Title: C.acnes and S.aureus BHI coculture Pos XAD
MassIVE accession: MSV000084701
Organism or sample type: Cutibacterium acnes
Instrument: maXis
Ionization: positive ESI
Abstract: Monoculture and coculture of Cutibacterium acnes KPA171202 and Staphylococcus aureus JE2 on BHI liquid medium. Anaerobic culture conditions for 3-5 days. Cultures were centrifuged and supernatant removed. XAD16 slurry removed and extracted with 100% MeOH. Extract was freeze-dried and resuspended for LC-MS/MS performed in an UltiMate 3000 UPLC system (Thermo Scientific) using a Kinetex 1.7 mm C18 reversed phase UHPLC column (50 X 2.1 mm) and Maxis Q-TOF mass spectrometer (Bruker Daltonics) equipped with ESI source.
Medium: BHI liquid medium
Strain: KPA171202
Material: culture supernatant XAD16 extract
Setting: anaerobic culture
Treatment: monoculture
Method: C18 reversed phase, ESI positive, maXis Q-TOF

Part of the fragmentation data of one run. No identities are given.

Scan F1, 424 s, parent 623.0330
| mz | RA |
| --- | --- |
| 287.948 | 5 |
| 289.942 | 6 |
| 331.953 | 12 |
| 351.961 | 9 |
| 353.955 | 4 |
| 393.972 | 21 |
| 413.975 | 12 |
| 415.971 | 15 |
| 455.989 | 19 |
| 457.984 | 6 |
| 475.994 | 21 |
| 477.989 | 42 |
| 478.991 | 4 |
| 540.007 | 98 |
| 541.010 | 12 |
| 558.018 | 29 |
| 559.015 | 4 |
| 623.033 | 100 |

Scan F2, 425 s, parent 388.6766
| mz | RA |
| --- | --- |
| 136.076 | 59 |
| 137.082 | 10 |
| 141.067 | 6 |
| 159.078 | 23 |
| 185.094 | 13 |
| 187.073 | 6 |
| 197.129 | 85 |
| 198.131 | 12 |
| 203.101 | 100 |
| 204.101 | 8 |
| 207.112 | 6 |
| 225.121 | 28 |
| 277.154 | 8 |
| 294.139 | 7 |
| 340.152 | 19 |
| 341.156 | 5 |
| 366.168 | 6 |
| 383.200 | 6 |

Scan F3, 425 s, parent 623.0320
| mz | RA |
| --- | --- |
| 287.947 | 5 |
| 289.943 | 8 |
| 331.953 | 11 |
| 351.958 | 8 |
| 353.954 | 5 |
| 393.971 | 21 |
| 395.963 | 5 |
| 413.978 | 13 |
| 415.971 | 11 |
| 455.987 | 21 |
| 475.994 | 22 |
| 477.989 | 36 |
| 478.985 | 5 |
| 540.006 | 96 |
| 541.010 | 10 |
| 558.017 | 35 |
| 559.019 | 5 |
| 623.032 | 100 |

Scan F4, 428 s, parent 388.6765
| mz | RA |
| --- | --- |
| 106.049 | 4 |
| 119.051 | 4 |
| 136.077 | 57 |
| 141.068 | 5 |
| 159.078 | 22 |
| 185.090 | 9 |
| 187.071 | 4 |
| 188.143 | 4 |
| 197.128 | 75 |
| 198.130 | 8 |
| 203.102 | 100 |
| 204.102 | 7 |
| 223.140 | 5 |
| 225.124 | 21 |
| 305.111 | 3 |
| 340.150 | 12 |
| 350.132 | 3 |
| 383.192 | 7 |

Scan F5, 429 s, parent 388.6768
| mz | RA |
| --- | --- |
| 129.069 | 4 |
| 136.077 | 55 |
| 137.079 | 3 |
| 141.068 | 4 |
| 152.109 | 4 |
| 159.077 | 22 |
| 160.082 | 4 |
| 185.095 | 9 |
| 197.128 | 88 |
| 198.131 | 10 |
| 203.103 | 100 |
| 204.107 | 5 |
| 207.114 | 4 |
| 225.122 | 19 |
| 294.141 | 5 |
| 340.150 | 8 |
| 366.164 | 5 |
| 383.187 | 5 |

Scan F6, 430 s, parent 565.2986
| mz | RA |
| --- | --- |
| 186.124 | 8 |
| 193.098 | 74 |
| 194.102 | 10 |
| 198.129 | 5 |
| 213.087 | 12 |
| 221.093 | 43 |
| 222.095 | 4 |
| 226.118 | 40 |
| 229.122 | 4 |
| 229.156 | 4 |
| 230.114 | 100 |
| 231.119 | 10 |
| 284.125 | 5 |
| 318.146 | 5 |
| 339.202 | 14 |
| 446.205 | 13 |
| 468.245 | 14 |
| 559.282 | 11 |

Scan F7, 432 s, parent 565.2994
| mz | RA |
| --- | --- |
| 133.063 | 6 |
| 186.123 | 7 |
| 193.097 | 92 |
| 194.100 | 10 |
| 198.125 | 6 |
| 213.087 | 27 |
| 221.092 | 39 |
| 226.119 | 46 |
| 230.113 | 100 |
| 231.118 | 11 |
| 243.134 | 5 |
| 318.144 | 9 |
| 339.202 | 13 |
| 446.202 | 20 |
| 447.203 | 6 |
| 468.244 | 23 |
| 469.247 | 10 |
| 559.284 | 12 |

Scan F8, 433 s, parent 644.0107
| mz | RA |
| --- | --- |
| 133.089 | 9 |
| 147.108 | 6 |
| 167.120 | 6 |
| 173.092 | 6 |
| 187.095 | 5 |
| 213.123 | 6 |
| 229.156 | 100 |
| 230.112 | 11 |
| 244.135 | 7 |
| 245.124 | 8 |
| 257.144 | 5 |
| 263.139 | 18 |
| 340.184 | 28 |
| 360.189 | 34 |
| 361.195 | 11 |
| 362.199 | 7 |
| 388.196 | 12 |
| 644.008 | 17 |

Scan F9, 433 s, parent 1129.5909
| mz | RA |
| --- | --- |
| 226.119 | 23 |
| 229.156 | 22 |
| 230.115 | 35 |
| 329.182 | 22 |
| 344.173 | 26 |
| 446.201 | 50 |
| 447.207 | 16 |
| 468.243 | 15 |
| 559.280 | 58 |
| 560.300 | 17 |
| 688.330 | 100 |
| 689.335 | 54 |
| 798.329 | 39 |
| 799.331 | 15 |
| 801.416 | 75 |
| 802.418 | 32 |
| 900.479 | 59 |
| 901.492 | 29 |

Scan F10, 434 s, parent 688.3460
| mz | RA |
| --- | --- |
| 116.073 | 18 |
| 120.081 | 14 |
| 133.088 | 9 |
| 183.147 | 31 |
| 184.069 | 18 |
| 211.144 | 71 |
| 229.155 | 40 |
| 230.124 | 9 |
| 230.153 | 8 |
| 268.072 | 11 |
| 326.204 | 33 |
| 335.152 | 100 |
| 336.150 | 30 |
| 363.144 | 68 |
| 364.146 | 14 |
| 459.194 | 12 |
| 460.198 | 10 |
| 686.267 | 18 |

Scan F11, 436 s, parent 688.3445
| mz | RA |
| --- | --- |
| 129.094 | 5 |
| 133.089 | 6 |
| 177.113 | 6 |
| 183.151 | 37 |
| 211.145 | 43 |
| 215.142 | 7 |
| 217.082 | 8 |
| 229.157 | 34 |
| 268.072 | 6 |
| 326.206 | 9 |
| 335.152 | 100 |
| 336.148 | 16 |
| 337.159 | 6 |
| 360.202 | 7 |
| 363.147 | 41 |
| 364.153 | 18 |
| 459.181 | 6 |
| 686.263 | 21 |

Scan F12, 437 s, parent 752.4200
| mz | RA |
| --- | --- |
| 129.103 | 28 |
| 176.038 | 30 |
| 199.180 | 45 |
| 200.103 | 37 |
| 201.126 | 70 |
| 229.117 | 47 |
| 229.156 | 54 |
| 231.080 | 100 |
| 244.093 | 46 |
| 244.134 | 31 |
| 247.078 | 29 |
| 248.104 | 49 |
| 284.160 | 32 |
| 315.131 | 32 |
| 456.149 | 29 |
| 457.146 | 33 |
| 474.161 | 60 |
| 523.315 | 32 |

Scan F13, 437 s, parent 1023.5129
| mz | RA |
| --- | --- |
| 197.124 | 4 |
| 229.154 | 6 |
| 244.132 | 6 |
| 245.114 | 16 |
| 284.125 | 5 |
| 286.157 | 3 |
| 342.172 | 3 |
| 344.185 | 4 |
| 383.233 | 6 |
| 384.233 | 3 |
| 468.274 | 3 |
| 496.275 | 5 |
| 527.212 | 4 |
| 583.319 | 7 |
| 827.437 | 8 |
| 910.427 | 5 |
| 924.495 | 5 |
| 1023.515 | 100 |

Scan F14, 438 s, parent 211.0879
| mz | RA |
| --- | --- |
| 121.030 | 3 |
| 141.052 | 3 |
| 142.071 | 2 |
| 151.091 | 2 |
| 154.067 | 2 |
| 154.098 | 3 |
| 166.065 | 4 |
| 167.063 | 9 |
| 168.068 | 3 |
| 169.077 | 96 |
| 170.076 | 12 |
| 183.060 | 5 |
| 185.078 | 5 |
| 192.069 | 4 |
| 193.077 | 64 |
| 194.079 | 17 |
| 194.138 | 2 |
| 211.086 | 100 |

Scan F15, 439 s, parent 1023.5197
| mz | RA |
| --- | --- |
| 229.155 | 5 |
| 230.111 | 7 |
| 245.113 | 12 |
| 246.115 | 4 |
| 344.181 | 5 |
| 360.190 | 5 |
| 383.225 | 7 |
| 455.271 | 4 |
| 496.273 | 4 |
| 583.324 | 10 |
| 595.345 | 3 |
| 601.242 | 4 |
| 823.418 | 3 |
| 827.426 | 7 |
| 828.443 | 4 |
| 910.417 | 5 |
| 924.504 | 6 |
| 1023.516 | 100 |

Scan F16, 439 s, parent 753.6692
| mz | RA |
| --- | --- |
| 176.039 | 18 |
| 200.105 | 18 |
| 201.124 | 38 |
| 229.120 | 22 |
| 231.079 | 59 |
| 244.093 | 28 |
| 244.129 | 100 |
| 248.105 | 26 |
| 284.161 | 18 |
| 298.101 | 17 |
| 315.128 | 17 |
| 315.207 | 38 |
| 359.139 | 22 |
| 412.264 | 17 |
| 440.248 | 32 |
| 456.149 | 23 |
| 474.168 | 50 |
| 511.327 | 50 |

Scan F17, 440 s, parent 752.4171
| mz | RA |
| --- | --- |
| 129.103 | 21 |
| 200.101 | 21 |
| 201.124 | 52 |
| 229.119 | 35 |
| 231.080 | 90 |
| 244.092 | 46 |
| 244.130 | 100 |
| 248.106 | 34 |
| 284.160 | 21 |
| 315.130 | 23 |
| 315.206 | 54 |
| 359.136 | 25 |
| 412.255 | 21 |
| 440.251 | 51 |
| 457.139 | 22 |
| 474.167 | 68 |
| 511.326 | 31 |
| 587.252 | 28 |

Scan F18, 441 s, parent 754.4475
| mz | RA |
| --- | --- |
| 129.103 | 42 |
| 159.093 | 20 |
| 187.144 | 24 |
| 201.123 | 78 |
| 229.118 | 41 |
| 231.079 | 57 |
| 244.094 | 63 |
| 244.129 | 100 |
| 248.106 | 29 |
| 284.161 | 35 |
| 286.139 | 50 |
| 287.210 | 30 |
| 298.104 | 26 |
| 315.127 | 28 |
| 315.206 | 52 |
| 412.256 | 20 |
| 456.155 | 32 |
| 474.165 | 40 |

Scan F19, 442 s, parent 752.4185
| mz | RA |
| --- | --- |
| 129.104 | 22 |
| 201.124 | 42 |
| 229.119 | 24 |
| 231.079 | 100 |
| 244.093 | 44 |
| 244.127 | 57 |
| 248.107 | 42 |
| 284.160 | 24 |
| 315.128 | 24 |
| 315.206 | 24 |
| 341.130 | 20 |
| 359.138 | 36 |
| 440.253 | 24 |
| 456.154 | 29 |
| 457.140 | 34 |
| 474.163 | 74 |
| 511.330 | 19 |
| 587.252 | 24 |

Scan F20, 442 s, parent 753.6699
| mz | RA |
| --- | --- |
| 199.181 | 27 |
| 200.102 | 28 |
| 201.125 | 56 |
| 229.118 | 47 |
| 231.080 | 100 |
| 244.093 | 37 |
| 244.130 | 74 |
| 248.107 | 42 |
| 284.162 | 36 |
| 286.140 | 24 |
| 315.130 | 26 |
| 315.205 | 25 |
| 341.128 | 28 |
| 359.136 | 36 |
| 456.155 | 34 |
| 457.138 | 38 |
| 474.166 | 89 |
| 587.252 | 29 |

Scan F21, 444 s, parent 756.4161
| mz | RA |
| --- | --- |
| 176.037 | 33 |
| 200.102 | 40 |
| 201.123 | 97 |
| 215.140 | 28 |
| 229.119 | 62 |
| 229.154 | 30 |
| 231.080 | 100 |
| 244.094 | 49 |
| 244.131 | 47 |
| 284.160 | 41 |
| 298.106 | 29 |
| 315.129 | 32 |
| 315.204 | 34 |
| 344.181 | 36 |
| 359.138 | 34 |
| 456.158 | 40 |
| 474.166 | 83 |
| 587.247 | 28 |

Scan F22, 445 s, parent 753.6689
| mz | RA |
| --- | --- |
| 129.103 | 19 |
| 200.105 | 29 |
| 201.122 | 45 |
| 229.119 | 30 |
| 231.080 | 100 |
| 244.094 | 39 |
| 248.106 | 35 |
| 284.160 | 23 |
| 286.140 | 25 |
| 298.103 | 25 |
| 315.130 | 23 |
| 341.127 | 25 |
| 359.138 | 42 |
| 456.154 | 29 |
| 457.141 | 22 |
| 474.164 | 74 |
| 475.168 | 24 |
| 587.253 | 23 |

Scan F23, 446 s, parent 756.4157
| mz | RA |
| --- | --- |
| 200.104 | 24 |
| 201.122 | 76 |
| 213.070 | 26 |
| 229.119 | 59 |
| 230.119 | 23 |
| 231.080 | 100 |
| 244.091 | 57 |
| 244.130 | 26 |
| 247.076 | 29 |
| 248.107 | 58 |
| 284.162 | 47 |
| 286.140 | 33 |
| 315.129 | 29 |
| 344.180 | 35 |
| 359.138 | 30 |
| 456.152 | 28 |
| 474.164 | 43 |
| 475.164 | 26 |

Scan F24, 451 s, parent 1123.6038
| mz | RA |
| --- | --- |
| 227.101 | 16 |
| 295.165 | 66 |
| 344.182 | 58 |
| 345.185 | 11 |
| 392.216 | 41 |
| 393.220 | 21 |
| 454.232 | 14 |
| 455.264 | 14 |
| 472.240 | 40 |
| 511.292 | 21 |
| 539.286 | 100 |
| 540.289 | 27 |
| 583.324 | 48 |
| 584.323 | 15 |
| 652.369 | 64 |
| 653.374 | 31 |
| 780.434 | 31 |
| 781.436 | 13 |

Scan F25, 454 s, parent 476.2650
| mz | RA |
| --- | --- |
| 107.087 | 15 |
| 111.048 | 7 |
| 119.088 | 100 |
| 120.090 | 14 |
| 129.057 | 5 |
| 135.081 | 47 |
| 136.088 | 5 |
| 170.060 | 4 |
| 184.072 | 4 |
| 217.064 | 5 |
| 229.097 | 4 |
| 251.050 | 5 |
| 253.057 | 4 |
| 279.075 | 4 |
| 294.166 | 5 |
| 307.104 | 4 |
| 415.208 | 4 |
| 415.230 | 4 |

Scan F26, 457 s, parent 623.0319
| mz | RA |
| --- | --- |
| 287.947 | 5 |
| 289.945 | 6 |
| 291.939 | 5 |
| 331.953 | 11 |
| 351.958 | 6 |
| 393.971 | 26 |
| 413.975 | 13 |
| 415.972 | 14 |
| 455.985 | 19 |
| 457.983 | 5 |
| 475.992 | 22 |
| 477.987 | 38 |
| 478.980 | 6 |
| 540.005 | 100 |
| 541.010 | 12 |
| 558.017 | 32 |
| 559.019 | 5 |
| 623.031 | 95 |

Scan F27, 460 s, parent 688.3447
| mz | RA |
| --- | --- |
| 116.071 | 7 |
| 183.115 | 4 |
| 183.150 | 67 |
| 184.073 | 6 |
| 184.153 | 8 |
| 211.144 | 57 |
| 212.148 | 6 |
| 229.155 | 12 |
| 268.072 | 28 |
| 269.075 | 8 |
| 326.208 | 21 |
| 327.208 | 4 |
| 335.149 | 100 |
| 336.152 | 24 |
| 363.144 | 61 |
| 364.149 | 12 |
| 460.195 | 14 |
| 461.196 | 4 |

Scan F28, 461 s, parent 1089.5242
| mz | RA |
| --- | --- |
| 169.132 | 8 |
| 229.156 | 11 |
| 233.131 | 18 |
| 234.136 | 9 |
| 261.123 | 72 |
| 373.165 | 8 |
| 376.184 | 93 |
| 377.189 | 22 |
| 378.197 | 8 |
| 454.191 | 43 |
| 455.190 | 18 |
| 489.271 | 12 |
| 573.266 | 9 |
| 601.263 | 100 |
| 602.272 | 40 |
| 710.334 | 9 |
| 714.348 | 47 |
| 715.340 | 27 |

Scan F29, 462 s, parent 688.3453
| mz | RA |
| --- | --- |
| 116.074 | 11 |
| 183.150 | 66 |
| 184.076 | 5 |
| 184.154 | 8 |
| 211.145 | 67 |
| 212.149 | 8 |
| 213.092 | 4 |
| 215.138 | 3 |
| 229.155 | 21 |
| 268.073 | 39 |
| 269.073 | 9 |
| 326.208 | 27 |
| 335.149 | 100 |
| 336.152 | 22 |
| 363.145 | 63 |
| 364.145 | 12 |
| 460.199 | 6 |
| 573.284 | 3 |

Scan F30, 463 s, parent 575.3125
| mz | RA |
| --- | --- |
| 169.134 | 7 |
| 183.150 | 9 |
| 199.103 | 6 |
| 211.146 | 9 |
| 215.139 | 100 |
| 216.140 | 15 |
| 226.157 | 11 |
| 229.156 | 15 |
| 245.115 | 8 |
| 251.149 | 7 |
| 253.121 | 7 |
| 270.146 | 28 |
| 308.193 | 10 |
| 316.186 | 7 |
| 326.198 | 6 |
| 391.223 | 7 |
| 409.241 | 9 |
| 537.304 | 20 |

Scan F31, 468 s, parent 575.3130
| mz | RA |
| --- | --- |
| 126.058 | 6 |
| 126.093 | 6 |
| 183.153 | 7 |
| 195.116 | 6 |
| 211.144 | 11 |
| 215.138 | 100 |
| 216.145 | 15 |
| 226.154 | 13 |
| 253.121 | 6 |
| 270.144 | 24 |
| 280.202 | 7 |
| 298.134 | 5 |
| 308.197 | 16 |
| 316.184 | 8 |
| 391.231 | 10 |
| 409.241 | 10 |
| 509.311 | 5 |
| 537.307 | 14 |

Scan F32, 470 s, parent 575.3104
| mz | RA |
| --- | --- |
| 157.062 | 5 |
| 183.145 | 7 |
| 185.058 | 7 |
| 211.148 | 7 |
| 215.140 | 100 |
| 216.142 | 14 |
| 226.154 | 8 |
| 229.156 | 11 |
| 253.119 | 6 |
| 270.143 | 12 |
| 308.198 | 12 |
| 309.203 | 5 |
| 316.186 | 7 |
| 391.234 | 6 |
| 409.238 | 6 |
| 426.253 | 6 |
| 440.252 | 6 |
| 537.297 | 11 |

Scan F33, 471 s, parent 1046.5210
| mz | RA |
| --- | --- |
| 173.082 | 6 |
| 187.103 | 6 |
| 229.159 | 8 |
| 245.114 | 12 |
| 261.126 | 5 |
| 272.081 | 5 |
| 284.125 | 6 |
| 343.206 | 6 |
| 344.185 | 8 |
| 360.196 | 9 |
| 530.246 | 7 |
| 584.330 | 6 |
| 670.200 | 6 |
| 798.330 | 9 |
| 799.331 | 7 |
| 802.424 | 6 |
| 828.430 | 5 |
| 1046.517 | 100 |

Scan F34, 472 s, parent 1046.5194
| mz | RA |
| --- | --- |
| 155.056 | 4 |
| 199.076 | 4 |
| 230.107 | 4 |
| 244.127 | 7 |
| 245.109 | 8 |
| 327.164 | 5 |
| 344.185 | 10 |
| 360.185 | 4 |
| 437.167 | 6 |
| 462.307 | 4 |
| 508.227 | 6 |
| 549.241 | 4 |
| 583.329 | 5 |
| 653.391 | 6 |
| 798.337 | 5 |
| 842.278 | 5 |
| 843.282 | 5 |
| 1046.523 | 100 |

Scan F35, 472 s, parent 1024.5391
| mz | RA |
| --- | --- |
| 245.112 | 75 |
| 295.163 | 100 |
| 296.169 | 15 |
| 314.182 | 20 |
| 355.161 | 19 |
| 356.148 | 16 |
| 373.167 | 25 |
| 392.217 | 58 |
| 393.221 | 15 |
| 511.290 | 33 |
| 539.286 | 78 |
| 540.292 | 33 |
| 583.326 | 40 |
| 584.326 | 14 |
| 652.373 | 44 |
| 653.377 | 25 |
| 780.430 | 12 |
| 827.434 | 15 |

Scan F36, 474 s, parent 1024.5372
| mz | RA |
| --- | --- |
| 245.115 | 58 |
| 295.164 | 94 |
| 355.159 | 23 |
| 356.147 | 17 |
| 373.167 | 19 |
| 392.218 | 84 |
| 393.220 | 24 |
| 455.264 | 17 |
| 486.269 | 15 |
| 511.288 | 35 |
| 539.287 | 100 |
| 540.291 | 34 |
| 583.319 | 41 |
| 584.324 | 18 |
| 652.370 | 65 |
| 653.375 | 22 |
| 780.431 | 13 |
| 781.423 | 12 |

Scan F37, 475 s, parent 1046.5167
| mz | RA |
| --- | --- |
| 103.062 | 2 |
| 120.083 | 3 |
| 215.137 | 3 |
| 245.108 | 5 |
| 296.207 | 2 |
| 326.208 | 2 |
| 345.184 | 2 |
| 373.172 | 3 |
| 448.146 | 2 |
| 463.085 | 2 |
| 481.122 | 2 |
| 513.291 | 2 |
| 530.242 | 3 |
| 849.404 | 5 |
| 850.423 | 2 |
| 1002.896 | 2 |
| 1028.521 | 2 |
| 1046.516 | 100 |

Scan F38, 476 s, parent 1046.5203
| mz | RA |
| --- | --- |
| 211.139 | 2 |
| 229.156 | 5 |
| 245.114 | 8 |
| 261.125 | 2 |
| 326.203 | 2 |
| 355.164 | 2 |
| 474.157 | 2 |
| 530.254 | 3 |
| 531.251 | 3 |
| 540.286 | 2 |
| 583.317 | 3 |
| 584.327 | 3 |
| 638.355 | 2 |
| 827.426 | 2 |
| 849.422 | 3 |
| 857.267 | 3 |
| 917.477 | 2 |
| 1046.520 | 100 |

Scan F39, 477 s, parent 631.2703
| mz | RA |
| --- | --- |
| 130.058 | 5 |
| 174.976 | 5 |
| 183.092 | 11 |
| 184.077 | 22 |
| 188.073 | 6 |
| 229.098 | 100 |
| 229.158 | 20 |
| 230.100 | 23 |
| 230.156 | 5 |
| 241.085 | 18 |
| 244.131 | 6 |
| 255.153 | 6 |
| 258.105 | 19 |
| 259.109 | 6 |
| 302.184 | 7 |
| 326.166 | 6 |
| 329.162 | 6 |
| 485.195 | 7 |

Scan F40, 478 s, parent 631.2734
| mz | RA |
| --- | --- |
| 147.080 | 6 |
| 183.093 | 6 |
| 184.077 | 21 |
| 199.110 | 4 |
| 229.097 | 100 |
| 229.158 | 8 |
| 230.103 | 9 |
| 230.155 | 3 |
| 231.111 | 6 |
| 240.091 | 4 |
| 241.083 | 9 |
| 244.127 | 4 |
| 258.111 | 18 |
| 259.116 | 6 |
| 268.132 | 3 |
| 276.129 | 4 |
| 337.121 | 3 |
| 375.192 | 3 |

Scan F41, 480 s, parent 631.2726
| mz | RA |
| --- | --- |
| 147.079 | 7 |
| 159.093 | 5 |
| 183.095 | 11 |
| 184.075 | 35 |
| 185.081 | 8 |
| 188.071 | 12 |
| 227.102 | 5 |
| 229.097 | 100 |
| 229.155 | 7 |
| 230.100 | 16 |
| 231.105 | 6 |
| 241.080 | 9 |
| 244.129 | 6 |
| 257.087 | 6 |
| 258.106 | 22 |
| 276.122 | 7 |
| 283.148 | 6 |
| 485.195 | 5 |

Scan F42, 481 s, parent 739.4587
| mz | RA |
| --- | --- |
| 129.105 | 14 |
| 147.113 | 10 |
| 176.038 | 30 |
| 218.152 | 9 |
| 219.079 | 15 |
| 229.152 | 11 |
| 244.128 | 9 |
| 247.075 | 100 |
| 254.152 | 9 |
| 268.169 | 11 |
| 332.161 | 34 |
| 333.166 | 8 |
| 334.162 | 8 |
| 360.157 | 60 |
| 365.210 | 10 |
| 371.230 | 8 |
| 459.235 | 8 |
| 478.304 | 13 |

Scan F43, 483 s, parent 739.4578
| mz | RA |
| --- | --- |
| 129.103 | 18 |
| 147.115 | 13 |
| 176.039 | 39 |
| 215.140 | 14 |
| 218.150 | 13 |
| 219.081 | 18 |
| 229.155 | 14 |
| 247.076 | 100 |
| 254.149 | 14 |
| 268.167 | 11 |
| 272.158 | 16 |
| 314.156 | 12 |
| 332.163 | 54 |
| 333.168 | 13 |
| 360.159 | 53 |
| 365.218 | 13 |
| 459.230 | 14 |
| 478.307 | 9 |

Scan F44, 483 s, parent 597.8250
| mz | RA |
| --- | --- |
| 147.078 | 6 |
| 169.138 | 9 |
| 183.150 | 6 |
| 211.111 | 6 |
| 229.155 | 54 |
| 237.122 | 12 |
| 244.128 | 100 |
| 245.108 | 8 |
| 245.133 | 16 |
| 255.131 | 8 |
| 263.147 | 6 |
| 310.204 | 6 |
| 352.188 | 7 |
| 360.183 | 7 |
| 369.167 | 6 |
| 378.201 | 7 |
| 440.252 | 6 |
| 441.254 | 6 |

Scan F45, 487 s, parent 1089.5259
| mz | RA |
| --- | --- |
| 233.128 | 44 |
| 244.129 | 11 |
| 245.126 | 9 |
| 261.123 | 100 |
| 262.129 | 12 |
| 279.137 | 14 |
| 343.169 | 24 |
| 344.184 | 14 |
| 376.187 | 80 |
| 377.191 | 21 |
| 454.189 | 87 |
| 455.199 | 34 |
| 573.267 | 12 |
| 583.331 | 9 |
| 601.265 | 81 |
| 602.266 | 28 |
| 714.344 | 22 |
| 715.344 | 14 |

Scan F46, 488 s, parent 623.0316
| mz | RA |
| --- | --- |
| 289.943 | 8 |
| 331.953 | 13 |
| 333.948 | 5 |
| 351.958 | 10 |
| 373.965 | 5 |
| 393.971 | 27 |
| 395.965 | 5 |
| 413.978 | 16 |
| 415.972 | 16 |
| 455.985 | 20 |
| 457.984 | 8 |
| 475.994 | 23 |
| 477.988 | 42 |
| 478.990 | 6 |
| 540.006 | 100 |
| 541.009 | 11 |
| 558.016 | 37 |
| 623.031 | 85 |

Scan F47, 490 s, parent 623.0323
| mz | RA |
| --- | --- |
| 289.943 | 4 |
| 331.954 | 11 |
| 351.962 | 8 |
| 353.954 | 5 |
| 373.960 | 5 |
| 393.970 | 17 |
| 395.967 | 5 |
| 413.975 | 12 |
| 415.971 | 13 |
| 455.988 | 17 |
| 457.983 | 5 |
| 475.992 | 19 |
| 477.988 | 40 |
| 478.986 | 5 |
| 540.007 | 92 |
| 541.009 | 12 |
| 558.015 | 30 |
| 623.033 | 100 |

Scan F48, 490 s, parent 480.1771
| mz | RA |
| --- | --- |
| 138.057 | 10 |
| 181.064 | 8 |
| 195.080 | 11 |
| 209.059 | 8 |
| 209.129 | 7 |
| 228.103 | 8 |
| 244.131 | 7 |
| 251.139 | 10 |
| 270.039 | 11 |
| 276.158 | 8 |
| 287.100 | 7 |
| 294.169 | 8 |
| 367.092 | 100 |
| 368.090 | 13 |
| 432.207 | 20 |
| 434.184 | 11 |
| 435.203 | 14 |
| 480.177 | 55 |

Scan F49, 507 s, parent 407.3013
| mz | RA |
| --- | --- |
| 96.087 | 6 |
| 115.009 | 6 |
| 116.073 | 6 |
| 137.002 | 7 |
| 139.071 | 6 |
| 140.112 | 6 |
| 142.063 | 6 |
| 153.009 | 6 |
| 170.061 | 100 |
| 171.013 | 27 |
| 171.062 | 13 |
| 172.017 | 6 |
| 174.974 | 8 |
| 215.090 | 6 |
| 245.099 | 6 |
| 362.160 | 7 |
| 362.198 | 6 |
| 364.159 | 6 |

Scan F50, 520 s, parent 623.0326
| mz | RA |
| --- | --- |
| 269.938 | 5 |
| 287.947 | 5 |
| 289.942 | 8 |
| 331.955 | 14 |
| 351.960 | 10 |
| 353.956 | 5 |
| 393.970 | 20 |
| 413.976 | 15 |
| 415.971 | 14 |
| 455.988 | 21 |
| 457.981 | 8 |
| 475.994 | 23 |
| 477.988 | 41 |
| 478.987 | 5 |
| 540.008 | 100 |
| 541.008 | 15 |
| 558.018 | 37 |
| 623.032 | 96 |

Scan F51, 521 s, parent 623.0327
| mz | RA |
| --- | --- |
| 289.942 | 8 |
| 290.929 | 4 |
| 331.953 | 12 |
| 351.960 | 11 |
| 353.953 | 5 |
| 373.965 | 4 |
| 393.971 | 26 |
| 413.974 | 13 |
| 415.971 | 14 |
| 455.987 | 20 |
| 457.984 | 6 |
| 475.993 | 22 |
| 477.990 | 39 |
| 478.988 | 7 |
| 540.007 | 100 |
| 541.009 | 14 |
| 558.014 | 35 |
| 623.033 | 88 |

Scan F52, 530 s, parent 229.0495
| mz | RA |
| --- | --- |
| 101.021 | 5 |
| 103.066 | 6 |
| 116.975 | 5 |
| 135.097 | 5 |
| 146.062 | 5 |
| 147.072 | 6 |
| 148.086 | 14 |
| 183.092 | 100 |
| 184.102 | 9 |
| 188.084 | 6 |
| 189.121 | 7 |

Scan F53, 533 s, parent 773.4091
| mz | RA |
| --- | --- |
| 183.145 | 10 |
| 229.155 | 100 |
| 251.146 | 11 |
| 267.174 | 7 |
| 269.150 | 7 |
| 272.969 | 8 |
| 342.195 | 8 |
| 352.184 | 30 |
| 353.185 | 10 |
| 360.192 | 14 |
| 370.194 | 22 |
| 396.214 | 22 |
| 397.221 | 8 |
| 414.228 | 11 |
| 415.224 | 9 |
| 527.260 | 18 |
| 528.266 | 8 |
| 546.263 | 8 |

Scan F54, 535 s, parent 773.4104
| mz | RA |
| --- | --- |
| 211.144 | 10 |
| 229.155 | 100 |
| 230.156 | 14 |
| 241.161 | 9 |
| 269.147 | 10 |
| 325.176 | 16 |
| 342.199 | 17 |
| 352.188 | 35 |
| 353.186 | 10 |
| 360.193 | 17 |
| 370.189 | 36 |
| 382.184 | 9 |
| 396.209 | 47 |
| 411.181 | 9 |
| 414.221 | 17 |
| 483.222 | 8 |
| 527.249 | 13 |
| 546.265 | 9 |

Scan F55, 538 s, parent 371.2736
| mz | RA |
| --- | --- |
| 102.091 | 6 |
| 144.040 | 6 |
| 145.103 | 9 |
| 153.126 | 6 |
| 163.079 | 5 |
| 168.103 | 8 |
| 216.048 | 5 |
| 222.146 | 5 |
| 242.049 | 5 |
| 253.148 | 4 |
| 254.938 | 4 |
| 268.243 | 4 |
| 281.117 | 7 |
| 283.260 | 6 |
| 324.218 | 6 |
| 326.204 | 5 |
| 371.277 | 100 |

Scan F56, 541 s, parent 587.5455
| mz | RA |
| --- | --- |
| 136.080 | 3 |
| 166.077 | 3 |
| 193.102 | 3 |
| 236.091 | 3 |
| 267.183 | 3 |
| 284.162 | 3 |
| 289.975 | 3 |
| 291.048 | 4 |
| 397.218 | 4 |
| 404.135 | 3 |
| 413.265 | 3 |
| 425.208 | 3 |
| 543.315 | 3 |
| 558.017 | 7 |
| 587.548 | 100 |

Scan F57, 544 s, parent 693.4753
| mz | RA |
| --- | --- |
| 170.057 | 2 |
| 177.113 | 2 |
| 212.244 | 2 |
| 213.111 | 2 |
| 217.143 | 2 |
| 229.154 | 5 |
| 239.788 | 2 |
| 244.134 | 2 |
| 299.310 | 2 |
| 326.067 | 2 |
| 340.154 | 2 |
| 346.954 | 2 |
| 362.167 | 2 |
| 371.168 | 2 |
| 395.274 | 2 |
| 610.259 | 2 |
| 648.334 | 2 |
| 693.476 | 100 |

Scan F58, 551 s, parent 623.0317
| mz | RA |
| --- | --- |
| 269.938 | 5 |
| 287.949 | 4 |
| 289.943 | 8 |
| 331.954 | 13 |
| 351.959 | 7 |
| 353.954 | 5 |
| 393.969 | 22 |
| 413.977 | 12 |
| 415.972 | 15 |
| 455.986 | 19 |
| 457.986 | 5 |
| 475.990 | 22 |
| 477.990 | 36 |
| 478.983 | 5 |
| 540.006 | 100 |
| 541.010 | 12 |
| 558.016 | 33 |
| 623.032 | 85 |

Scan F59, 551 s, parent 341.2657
| mz | RA |
| --- | --- |
| 95.090 | 6 |
| 123.121 | 6 |
| 178.059 | 12 |
| 179.085 | 7 |
| 191.185 | 5 |
| 193.097 | 7 |
| 197.083 | 5 |
| 222.113 | 6 |
| 228.115 | 5 |
| 251.124 | 5 |
| 263.143 | 5 |
| 279.172 | 5 |
| 280.141 | 5 |
| 294.167 | 5 |
| 325.211 | 5 |
| 341.265 | 100 |

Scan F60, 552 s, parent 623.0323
| mz | RA |
| --- | --- |
| 269.937 | 6 |
| 289.943 | 5 |
| 290.926 | 5 |
| 331.952 | 11 |
| 351.961 | 8 |
| 393.971 | 24 |
| 413.976 | 14 |
| 415.973 | 16 |
| 455.987 | 20 |
| 457.983 | 6 |
| 475.992 | 24 |
| 477.991 | 37 |
| 478.989 | 6 |
| 540.006 | 100 |
| 541.006 | 13 |
| 558.016 | 37 |
| 559.019 | 6 |
| 623.032 | 81 |
